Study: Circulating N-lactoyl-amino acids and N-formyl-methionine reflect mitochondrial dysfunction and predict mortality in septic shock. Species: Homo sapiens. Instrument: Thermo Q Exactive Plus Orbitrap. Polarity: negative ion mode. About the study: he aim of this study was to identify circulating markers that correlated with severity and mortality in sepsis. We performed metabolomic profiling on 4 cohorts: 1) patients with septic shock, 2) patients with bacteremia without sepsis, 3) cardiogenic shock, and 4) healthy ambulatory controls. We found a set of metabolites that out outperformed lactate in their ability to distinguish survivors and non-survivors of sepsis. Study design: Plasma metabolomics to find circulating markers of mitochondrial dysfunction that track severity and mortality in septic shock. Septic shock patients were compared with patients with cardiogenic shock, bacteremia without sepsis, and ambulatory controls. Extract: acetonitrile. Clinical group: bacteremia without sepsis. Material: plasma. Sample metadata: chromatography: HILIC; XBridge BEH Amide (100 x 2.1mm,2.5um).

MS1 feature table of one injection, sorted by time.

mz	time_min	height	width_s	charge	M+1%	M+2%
196.843	3.75	3.8e4	16	-	-	-
90.019	3.77	8.6e5	19	-	-	-
129.056	3.77	8.0e5	19	1	6	-
105.053	3.77	7.3e5	5	-	-	-
283.264	3.77	6.0e5	20	1	19	-
115.040	3.77	5.9e5	14	-	-	-
74.025	3.77	4.5e5	18	-	-	-
144.030	3.77	4.2e5	5	-	-	-
111.045	3.77	4.0e5	5	-	-	-
145.014	3.77	4.0e5	5	-	-	-
231.992	3.77	3.9e5	5	-	-	-
279.233	3.77	3.7e5	18	-	-	-
93.997	3.77	3.6e5	5	-	-	-
129.036	3.77	3.6e5	5	-	-	-
307.066	3.77	3.4e5	4	-	-	-
281.249	3.77	3.1e5	18	1	23	-
310.085	3.77	2.6e5	4	-	-	-
286.115	3.77	2.6e5	7	-	-	-
180.034	3.77	2.5e5	5	-	-	-
72.993	3.77	2.5e5	21	-	-	-
271.626	3.77	2.2e5	7	-	-	-
132.868	3.77	2.0e5	41	-	-	-
137.024	3.77	1.6e5	19	-	-	-
284.991	3.77	1.6e5	7	-	-	-
112.040	3.77	1.6e5	14	-	-	-
251.021	3.77	1.6e5	7	-	-	-
186.114	3.77	1.5e5	8	-	-	-
196.033	3.77	1.5e5	7	-	-	-
210.033	3.77	1.4e5	5	-	-	-
189.004	3.77	1.4e5	11	-	-	-
159.030	3.77	1.4e5	17	-	-	-
231.068	3.77	1.4e5	6	-	-	-
177.023	3.77	1.2e5	13	-	-	-
157.087	3.77	1.2e5	20	-	-	-
158.046	3.77	1.1e5	11	-	-	-
88.041	3.77	1.1e5	23	-	-	-
155.046	3.77	1.1e5	11	-	-	-
234.087	3.77	1.0e5	8	-	-	-
252.080	3.77	1.0e5	5	-	-	-
91.051	3.77	9.7e4	18	-	-	-
544.259	3.77	9.7e4	6	-	-	-
254.040	3.77	9.5e4	5	-	-	-
250.024	3.77	8.7e4	5	-	-	-
253.218	3.77	8.1e4	26	-	-	-
260.096	3.77	6.8e4	5	-	-	-
171.066	3.77	6.8e4	23	-	-	-
297.243	3.77	6.1e4	17	-	-	-
141.031	3.77	5.6e4	23	-	-	-
227.202	3.77	4.9e4	34	-	-	-
99.045	3.77	4.8e4	10	-	-	-
269.249	3.77	4.4e4	16	-	-	-
185.118	3.77	4.0e4	17	-	-	-
134.036	3.77	3.8e4	15	-	-	-
230.997	3.79	7.1e5	7	-	-	-
299.007	3.79	3.0e5	7	-	-	-
500.279	3.79	2.3e5	10	-	-	-
100.004	3.79	1.7e5	13	-	-	-
128.047	3.79	1.5e5	7	-	-	-
143.071	3.79	1.2e5	42	-	-	-
305.055	3.79	1.1e5	8	-	-	-
251.945	3.79	1.0e5	39	-	-	-
171.103	3.79	1.0e5	34	-	-	-
110.025	3.79	9.8e4	28	-	-	-
122.025	3.79	8.8e4	34	-	-	-
303.233	3.79	6.7e4	15	-	-	-
136.052	3.79	6.1e4	16	-	-	-
356.916	3.79	5.5e4	17	-	-	-
169.087	3.79	4.5e4	34	-	-	-
278.027	3.81	6.1e5	6	2	24	-
330.919	3.81	5.2e5	8	1	28	38
325.166	3.81	1.2e5	6	-	-	-
328.998	3.81	1.2e5	7	-	-	-
329.923	3.81	1.2e5	10	-	-	-
134.865	3.81	1.1e5	44	-	-	-
406.976	3.81	1.0e5	5	-	-	-
557.061	3.81	9.3e4	5	-	-	-
289.189	3.81	8.5e4	5	-	-	-
239.040	3.81	7.8e4	5	-	-	-
288.010	3.81	6.6e4	6	-	-	-
220.887	3.81	5.5e4	21	-	-	-
145.087	3.81	3.6e4	25	-	-	-
224.028	3.83	7.9e5	5	-	-	-
216.981	3.83	5.5e5	6	-	-	-
207.014	3.83	4.7e5	7	-	-	-
233.084	3.83	4.3e5	7	-	-	-
312.909	3.83	3.5e5	7	1	26	35
306.032	3.83	3.4e5	6	-	-	-
236.103	3.83	2.5e5	6	-	-	-
242.044	3.83	1.9e5	7	-	-	-
226.023	3.83	1.8e5	6	-	-	-
259.013	3.83	1.5e5	7	-	-	-
137.987	3.83	1.2e5	8	-	-	-
206.017	3.83	1.2e5	8	-	-	-
232.976	3.83	1.1e5	6	-	-	-
202.072	3.83	1.0e5	5	-	-	-
219.078	3.83	9.4e4	5	-	-	-
232.087	3.83	9.1e4	5	-	-	-
597.365	3.83	9.1e4	5	-	-	-
641.355	3.83	8.4e4	5	-	-	-
311.912	3.83	8.1e4	6	-	-	-
333.022	3.83	8.0e4	5	-	-	-
345.155	3.83	6.2e4	10	-	-	-
481.887	3.85	6.2e5	5	-	-	-
210.932	3.85	6.1e5	6	-	-	-
312.948	3.85	5.7e5	4	-	-	-
166.835	3.85	4.9e5	6	-	-	-
345.165	3.85	4.5e5	5	2	47	-
343.995	3.85	4.0e5	6	-	-	-
100.023	3.85	3.8e5	6	-	-	-
235.068	3.85	3.4e5	5	-	-	-
334.660	3.85	3.3e5	4	-	-	-
115.015	3.85	3.2e5	11	-	-	-
344.157	3.85	2.9e5	11	2	30	-
430.114	3.85	2.4e5	5	-	-	-
229.119	3.85	2.3e5	5	-	-	-
223.009	3.85	2.3e5	6	-	-	-
168.832	3.85	2.2e5	6	-	-	-
193.035	3.85	2.1e5	5	-	-	-
181.072	3.85	2.1e5	7	-	-	-
249.061	3.85	1.8e5	12	-	-	-
147.047	3.85	1.8e5	8	-	-	-
209.934	3.85	1.8e5	6	-	-	-
253.093	3.85	1.7e5	7	-	-	-
158.939	3.85	1.7e5	8	-	-	-
220.061	3.85	1.7e5	5	-	-	-
303.002	3.85	1.7e5	10	-	-	-
234.931	3.85	1.6e5	7	-	-	-
217.029	3.85	1.4e5	6	-	-	-
159.845	3.85	1.4e5	11	-	-	-
121.051	3.85	1.3e5	7	-	-	-
262.039	3.85	1.2e5	5	-	-	-
248.064	3.85	1.2e5	8	-	-	-
157.037	3.85	1.1e5	10	-	-	-
187.061	3.85	1.0e5	13	-	-	-
525.125	3.85	1.0e5	6	-	-	-
286.912	3.85	8.0e4	5	-	-	-
291.084	3.85	7.4e4	5	-	-	-
177.041	3.85	7.2e4	11	-	-	-
158.871	3.85	6.7e4	6	-	-	-
236.928	3.85	6.6e4	5	-	-	-
214.997	3.85	6.4e4	13	-	-	-
341.088	3.85	6.3e4	5	-	-	-
253.145	3.85	5.5e4	7	-	-	-
118.970	3.85	5.5e4	80	-	-	-
170.046	3.85	5.4e4	17	-	-	-
208.062	3.85	5.1e4	8	-	-	-
132.020	3.85	4.4e4	16	-	-	-
114.031	3.85	4.3e4	12	-	-	-
268.801	3.87	8.9e5	11	-	-	-
116.929	3.87	8.7e5	18	-	-	-
336.073	3.87	7.9e5	5	-	-	-
267.074	3.87	7.7e5	6	1	14	-
150.887	3.87	7.6e5	13	-	-	-
152.884	3.87	7.4e5	13	-	-	-
612.762	3.87	7.2e5	5	-	-	-
194.906	3.87	6.7e5	13	-	-	-
315.042	3.87	6.4e5	10	1	13	-
220.971	3.87	5.9e5	7	-	-	-
270.798	3.87	5.4e5	11	-	-	-
98.967	3.87	5.3e5	13	-	-	-
210.842	3.87	5.2e5	11	-	-	-
219.037	3.87	5.0e5	7	-	-	-
303.050	3.87	4.9e5	6	-	-	-
201.027	3.87	4.9e5	10	-	-	-
132.900	3.87	4.7e5	7	-	-	-
650.737	3.87	4.5e5	5	-	-	-
276.978	3.87	4.3e5	8	1	17	40
195.052	3.87	4.3e5	4	-	-	-
160.936	3.87	4.2e5	5	-	-	-
246.992	3.87	3.8e5	5	-	-	-
174.964	3.87	3.5e5	10	-	-	-
208.845	3.87	3.5e5	11	-	-	-
137.892	3.87	3.2e5	7	-	-	-
215.014	3.87	3.2e5	7	-	-	-
175.025	3.87	3.1e5	6	-	-	-
113.024	3.87	3.1e5	10	-	-	-
158.021	3.87	3.0e5	10	-	-	-
154.881	3.87	2.8e5	12	-	-	-
284.775	3.87	2.7e5	11	-	-	-
212.839	3.87	2.7e5	11	-	-	-
222.968	3.87	2.4e5	7	-	-	-
131.071	3.87	2.2e5	13	-	-	-
368.973	3.87	2.2e5	4	-	-	-
366.976	3.87	2.1e5	4	-	-	-
91.030	3.87	1.9e5	8	-	-	-
169.834	3.87	1.9e5	13	-	-	-
272.795	3.87	1.9e5	11	-	-	-
166.984	3.87	1.8e5	10	-	-	-
282.778	3.87	1.7e5	11	-	-	-
176.961	3.87	1.5e5	8	-	-	-
307.119	3.87	1.5e5	5	-	-	-
221.034	3.87	1.4e5	7	-	-	-
161.842	3.87	1.4e5	10	-	-	-
238.913	3.87	1.3e5	5	-	-	-
186.077	3.87	1.2e5	8	-	-	-
117.929	3.87	1.2e5	13	-	-	-
237.066	3.87	1.2e5	6	-	-	-
200.986	3.87	1.1e5	12	-	-	-
275.982	3.87	1.1e5	8	-	-	-
173.968	3.87	1.1e5	5	-	-	-
